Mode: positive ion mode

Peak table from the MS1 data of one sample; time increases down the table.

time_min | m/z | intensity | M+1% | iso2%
14.05 | 165.987 | 1.6e1 | - | -
14.05 | 634.369 | 1.4e1 | - | -
14.06 | 241.885 | 2.0e1 | - | -
14.06 | 592.543 | 1.4e1 | - | -
14.08 | 111.524 | 6.0e1 | - | -
14.08 | 245.227 | 2.5e1 | - | -
14.09 | 491.146 | 2.7e1 | - | -
14.09 | 418.224 | 2.5e1 | - | -
14.11 | 101.078 | 2.6e1 | - | -
14.11 | 725.571 | 1.7e1 | - | -
14.12 | 333.140 | 5.6e1 | - | -
14.12 | 270.589 | 1.6e1 | - | -
14.13 | 333.135 | 6.0e1 | - | -
14.13 | 243.872 | 2.7e1 | - | -
14.13 | 109.109 | 1.8e1 | - | -
14.14 | 140.996 | 3.6e1 | - | -
14.14 | 332.133 | 3.0e1 | - | -
14.14 | 309.085 | 2.0e1 | - | -
14.14 | 209.148 | 1.4e1 | - | -
14.14 | 291.594 | 1.4e1 | - | -
14.15 | 332.140 | 3.0e1 | - | -
14.15 | 269.067 | 2.3e1 | - | -
14.15 | 309.095 | 2.0e1 | - | -
14.15 | 594.551 | 1.3e1 | - | -
14.16 | 270.591 | 2.7e1 | - | -
14.16 | 338.141 | 2.6e1 | - | -
14.16 | 397.362 | 1.9e1 | - | -
14.16 | 113.971 | 1.4e1 | - | -
14.16 | 243.207 | 2.5e1 | - | -
14.16 | 685.084 | 1.4e1 | - | -
14.17 | 261.214 | 5.7e1 | - | -
14.17 | 814.368 | 2.1e1 | - | -
14.17 | 542.149 | 2.0e1 | - | -
14.17 | 100.016 | 1.3e1 | - | -
14.18 | 749.364 | 3.4e1 | - | -
14.18 | 817.355 | 1.9e1 | - | -
14.18 | 948.439 | 1.4e1 | - | -
14.19 | 498.286 | 6.0e1 | - | -
14.19 | 290.603 | 3.7e1 | - | -
14.19 | 758.487 | 3.3e1 | - | -
